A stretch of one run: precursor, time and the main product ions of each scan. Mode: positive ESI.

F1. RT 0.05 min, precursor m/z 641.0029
* 602.021 -> 100
* 582.019 -> 33
* 288.924 -> 31
* 298.897 -> 24

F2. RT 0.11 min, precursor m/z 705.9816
* 644.010 -> 100
* 705.978 -> 43
* 602.026 -> 12
* 645.021 -> 9

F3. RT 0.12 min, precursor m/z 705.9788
* 644.010 -> 100
* 705.984 -> 29
* 645.007 -> 13
* 602.024 -> 9
* 646.013 -> 5
* 603.035 -> 5

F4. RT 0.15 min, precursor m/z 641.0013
* 602.021 -> 100
* 603.018 -> 42
* 297.487 -> 26

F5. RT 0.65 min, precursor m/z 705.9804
* 644.008 -> 100
* 705.979 -> 39
* 602.023 -> 21
* 645.027 -> 10
* 582.020 -> 9
* 226.952 -> 7
* 685.984 -> 5

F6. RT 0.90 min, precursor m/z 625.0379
* 622.029 -> 100
* 623.031 -> 17
* 540.006 -> 11
* 477.990 -> 4

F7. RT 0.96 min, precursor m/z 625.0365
* 622.029 -> 100
* 623.031 -> 18
* 540.006 -> 11
* 477.990 -> 4

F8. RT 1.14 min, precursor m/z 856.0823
* 235.059 -> 100
* 644.011 -> 27
* 236.061 -> 13
* 233.078 -> 6
* 645.017 -> 5

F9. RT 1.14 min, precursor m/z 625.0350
* 622.029 -> 100
* 623.031 -> 17
* 540.006 -> 11
* 477.989 -> 4

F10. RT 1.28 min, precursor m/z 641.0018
* 602.023 -> 100
* 637.965 -> 30

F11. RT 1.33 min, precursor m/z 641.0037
* 602.020 -> 100

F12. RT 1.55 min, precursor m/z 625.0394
* 622.029 -> 100
* 623.031 -> 18
* 540.006 -> 11
* 477.989 -> 4

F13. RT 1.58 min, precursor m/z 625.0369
* 622.029 -> 100
* 623.032 -> 18
* 540.006 -> 12
* 477.989 -> 4
* 558.017 -> 4

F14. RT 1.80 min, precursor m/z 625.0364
* 622.029 -> 100
* 623.032 -> 18
* 540.006 -> 12
* 477.990 -> 5

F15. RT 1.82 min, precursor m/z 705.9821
* 644.010 -> 100
* 705.985 -> 33
* 602.019 -> 16
* 645.018 -> 14
* 582.007 -> 5
* 158.966 -> 4
* 622.026 -> 4
* 226.947 -> 4

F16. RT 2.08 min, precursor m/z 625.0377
* 622.029 -> 100
* 623.032 -> 17
* 540.006 -> 11
* 477.990 -> 4

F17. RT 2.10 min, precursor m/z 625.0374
* 622.029 -> 100
* 623.032 -> 18
* 540.007 -> 11

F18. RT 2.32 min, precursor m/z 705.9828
* 644.013 -> 100
* 705.987 -> 43
* 602.021 -> 34
* 645.014 -> 22
* 603.031 -> 8

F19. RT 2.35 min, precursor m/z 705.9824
* 644.010 -> 100
* 705.985 -> 28
* 645.011 -> 14
* 602.024 -> 13
* 582.014 -> 5
* 226.953 -> 5
* 622.032 -> 5

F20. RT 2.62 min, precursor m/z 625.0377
* 622.029 -> 100
* 623.032 -> 17
* 540.006 -> 12

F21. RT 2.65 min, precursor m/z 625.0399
* 622.029 -> 100
* 623.031 -> 17
* 540.006 -> 12

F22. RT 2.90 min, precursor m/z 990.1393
* 369.115 -> 100
* 644.012 -> 22
* 370.120 -> 18

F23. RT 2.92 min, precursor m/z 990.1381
* 369.116 -> 100
* 644.007 -> 24
* 370.117 -> 14

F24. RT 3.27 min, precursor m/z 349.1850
* 349.184 -> 100
* 136.077 -> 12
* 129.103 -> 9
* 150.065 -> 5

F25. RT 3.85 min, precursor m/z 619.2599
* 540.006 -> 100
* 477.990 -> 33
* 558.017 -> 28
* 393.971 -> 17
* 475.993 -> 17
* 455.987 -> 16
* 415.974 -> 12
* 413.977 -> 11
* 331.954 -> 10
* 351.960 -> 7
* 541.008 -> 6
* 457.983 -> 6
* 289.943 -> 6
* 290.929 -> 4

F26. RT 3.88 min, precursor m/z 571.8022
* 569.315 -> 100
* 249.113 -> 30
* 187.108 -> 28
* 86.096 -> 9
* 120.083 -> 5
* 250.117 -> 4
* 175.116 -> 4

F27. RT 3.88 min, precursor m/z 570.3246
* 187.107 -> 100
* 570.321 -> 98
* 249.110 -> 69
* 250.121 -> 14
* 188.112 -> 13
* 369.232 -> 12
* 155.044 -> 11
* 129.101 -> 10
* 352.193 -> 10
* 499.305 -> 10
* 172.069 -> 9
* 278.064 -> 9
* 428.004 -> 8
* 237.008 -> 8

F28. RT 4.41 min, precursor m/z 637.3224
* 344.173 -> 100
* 343.164 -> 37
* 345.177 -> 23
* 637.321 -> 23
* 469.256 -> 22
* 512.243 -> 10
* 634.336 -> 10
* 633.839 -> 10
* 470.262 -> 6
* 602.028 -> 6
* 468.254 -> 4

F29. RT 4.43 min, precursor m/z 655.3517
* 655.350 -> 100
* 652.845 -> 7
* 652.346 -> 6
* 293.154 -> 6
* 205.051 -> 5
* 593.201 -> 5
* 652.286 -> 4
* 123.044 -> 4
* 481.262 -> 4
* 208.099 -> 4

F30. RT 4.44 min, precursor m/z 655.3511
* 655.352 -> 100
* 205.047 -> 12
* 652.343 -> 9
* 411.114 -> 9
* 653.276 -> 6
* 653.360 -> 5
* 89.063 -> 4
* 487.154 -> 4
* 652.835 -> 4
* 158.965 -> 4

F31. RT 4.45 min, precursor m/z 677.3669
* 677.362 -> 100
* 674.355 -> 15
* 133.084 -> 9
* 229.157 -> 6
* 674.865 -> 5
* 129.104 -> 5
* 363.177 -> 5
* 261.133 -> 5
* 89.059 -> 4
* 185.104 -> 4
* 301.066 -> 4
* 675.852 -> 4
* 675.360 -> 4

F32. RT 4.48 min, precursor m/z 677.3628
* 677.365 -> 100
* 355.046 -> 17
* 674.363 -> 6
* 133.086 -> 6
* 674.856 -> 5
* 229.154 -> 4
* 200.949 -> 4
* 333.058 -> 4
* 631.306 -> 3

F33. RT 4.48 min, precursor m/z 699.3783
* 699.378 -> 100
* 644.011 -> 23
* 355.040 -> 8
* 159.088 -> 7
* 696.369 -> 6
* 696.883 -> 6
* 697.373 -> 5

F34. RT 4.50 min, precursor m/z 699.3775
* 699.376 -> 100
* 696.371 -> 7
* 644.013 -> 7
* 696.866 -> 6
* 89.059 -> 4
* 481.265 -> 4
* 697.840 -> 3
* 525.283 -> 3

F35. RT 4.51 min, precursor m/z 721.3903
* 721.392 -> 100
* 591.233 -> 14
* 439.192 -> 12
* 718.879 -> 10
* 314.100 -> 8
* 316.118 -> 8
* 592.233 -> 8
* 467.154 -> 8
* 718.383 -> 6
* 315.110 -> 6
* 569.319 -> 5
* 120.082 -> 5
* 226.948 -> 5
* 719.391 -> 4
* 573.232 -> 4

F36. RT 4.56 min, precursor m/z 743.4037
* 743.401 -> 100
* 740.398 -> 15
* 437.236 -> 6
* 740.903 -> 5
* 741.386 -> 4
* 226.952 -> 4
* 137.059 -> 4
* 90.975 -> 3
* 133.088 -> 3

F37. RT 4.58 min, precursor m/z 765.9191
* 765.914 -> 100
* 762.913 -> 11
* 244.125 -> 9
* 181.085 -> 8
* 136.076 -> 7
* 89.060 -> 7
* 140.067 -> 7
* 672.727 -> 6

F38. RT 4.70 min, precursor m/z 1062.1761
* 644.011 -> 100
* 645.013 -> 12
* 441.148 -> 11

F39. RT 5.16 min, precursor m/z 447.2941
* 447.293 -> 100
* 404.290 -> 11

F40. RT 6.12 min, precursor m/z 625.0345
* 622.029 -> 100
* 623.032 -> 18
* 540.006 -> 11
* 477.991 -> 4

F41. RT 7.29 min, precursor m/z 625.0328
* 622.029 -> 100
* 623.032 -> 17
* 540.007 -> 12
* 477.991 -> 5

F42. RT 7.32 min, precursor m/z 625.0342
* 622.029 -> 100
* 623.031 -> 17
* 540.007 -> 11

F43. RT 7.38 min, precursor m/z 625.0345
* 622.029 -> 100
* 623.031 -> 18
* 540.006 -> 12
* 477.990 -> 4

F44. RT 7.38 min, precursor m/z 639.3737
* 639.373 -> 100
* 595.341 -> 6
* 637.371 -> 5
* 595.684 -> 4
* 247.204 -> 3
* 89.059 -> 3
* 365.137 -> 3
* 166.090 -> 3

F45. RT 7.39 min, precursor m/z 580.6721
* 580.671 -> 100
* 578.668 -> 7
* 177.113 -> 3
* 536.988 -> 3
* 165.093 -> 3
* 147.080 -> 2
* 407.202 -> 2
* 166.088 -> 2
* 495.257 -> 2
* 536.640 -> 2
* 578.997 -> 2
* 363.173 -> 2
* 89.060 -> 2
* 558.023 -> 1

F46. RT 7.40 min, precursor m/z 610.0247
* 610.022 -> 100
* 566.001 -> 12
* 608.018 -> 8
* 608.357 -> 7
* 566.330 -> 7
* 144.076 -> 4
* 566.669 -> 4
* 133.084 -> 4
* 177.114 -> 4
* 567.001 -> 3
* 190.120 -> 3
* 365.136 -> 3
* 407.203 -> 2
* 495.251 -> 2

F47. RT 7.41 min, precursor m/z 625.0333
* 622.029 -> 100
* 623.031 -> 17
* 540.006 -> 11
* 477.989 -> 4

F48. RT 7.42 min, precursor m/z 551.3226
* 551.320 -> 100
* 549.317 -> 8
* 549.650 -> 6
* 133.086 -> 6
* 89.060 -> 6
* 177.113 -> 4
* 121.063 -> 4
* 331.174 -> 3
* 495.256 -> 3
* 166.085 -> 3
* 407.202 -> 3
* 463.245 -> 3
* 360.200 -> 2
* 419.225 -> 2

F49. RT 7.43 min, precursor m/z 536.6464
* 536.646 -> 100
* 534.639 -> 11
* 133.085 -> 11
* 534.977 -> 10
* 262.922 -> 8
* 177.111 -> 5
* 451.231 -> 5
* 194.936 -> 4
* 147.080 -> 4
* 89.061 -> 4
* 121.064 -> 4
* 144.077 -> 3
* 111.042 -> 3
* 534.830 -> 3

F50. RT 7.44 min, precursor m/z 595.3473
* 595.349 -> 100
* 551.320 -> 8
* 593.675 -> 6
* 133.089 -> 6
* 593.344 -> 5

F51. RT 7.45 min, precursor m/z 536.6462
* 536.646 -> 100
* 262.920 -> 10
* 177.111 -> 10
* 247.204 -> 10
* 534.641 -> 8
* 199.091 -> 8
* 534.339 -> 7
* 227.124 -> 6
* 534.065 -> 6
* 534.968 -> 6
* 272.166 -> 5

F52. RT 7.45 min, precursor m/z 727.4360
* 727.436 -> 100
* 133.088 -> 3
* 124.081 -> 2
* 177.113 -> 2
* 407.198 -> 2
* 291.237 -> 1
* 724.488 -> 1
* 121.067 -> 1
* 188.106 -> 1
* 725.457 -> 1
* 247.204 -> 1
* 495.257 -> 1
* 684.883 -> 1

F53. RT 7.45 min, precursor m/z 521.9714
* 521.969 -> 100
* 519.962 -> 15
* 451.228 -> 7
* 495.251 -> 6

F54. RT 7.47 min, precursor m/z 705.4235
* 705.421 -> 100
* 644.008 -> 3
* 703.421 -> 2
* 226.949 -> 2
* 133.086 -> 2
* 640.378 -> 2
* 702.432 -> 1
* 121.062 -> 1

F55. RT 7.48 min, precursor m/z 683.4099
* 683.408 -> 100
* 133.087 -> 4
* 681.440 -> 4
* 680.438 -> 2
* 89.060 -> 2
* 227.202 -> 2
* 135.079 -> 2
* 177.112 -> 2
* 620.838 -> 2

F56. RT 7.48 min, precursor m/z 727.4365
* 727.432 -> 100
* 89.061 -> 4
* 724.430 -> 4
* 725.462 -> 3
* 155.105 -> 2
* 133.089 -> 2

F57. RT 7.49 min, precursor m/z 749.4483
* 749.450 -> 100
* 359.295 -> 9

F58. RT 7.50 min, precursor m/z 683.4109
* 683.408 -> 100
* 681.409 -> 6
* 144.074 -> 4
* 247.207 -> 4
* 680.389 -> 4
* 123.040 -> 4
* 619.207 -> 4
* 153.094 -> 4

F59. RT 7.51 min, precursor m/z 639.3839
* 639.384 -> 100
* 89.058 -> 5
* 227.207 -> 4
* 637.407 -> 3

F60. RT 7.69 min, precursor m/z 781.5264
* 781.529 -> 100
* 778.471 -> 6
* 778.969 -> 5
* 779.455 -> 4
* 779.495 -> 4
* 307.118 -> 4

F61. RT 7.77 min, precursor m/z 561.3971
* 561.398 -> 100
* 283.263 -> 6
* 345.236 -> 4
* 559.341 -> 3
* 201.112 -> 3

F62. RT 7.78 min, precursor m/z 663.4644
* 663.465 -> 100
* 345.239 -> 8
* 661.465 -> 5
* 123.042 -> 4
* 661.419 -> 4

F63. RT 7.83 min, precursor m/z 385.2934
* 385.291 -> 100
* 324.323 -> 11

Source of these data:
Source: Homo sapiens
Mass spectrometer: maXis
Study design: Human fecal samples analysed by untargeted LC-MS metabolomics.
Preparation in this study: C18 reversed-phase UPLC coupled to Bruker Daltonics maXis Impact QTOF mass spectrometer.
Run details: material: feces; method: C18 reversed-phase UPLC, Bruker maXis Impact QTOF
Dataset: ONR - Human- QTOF
Repository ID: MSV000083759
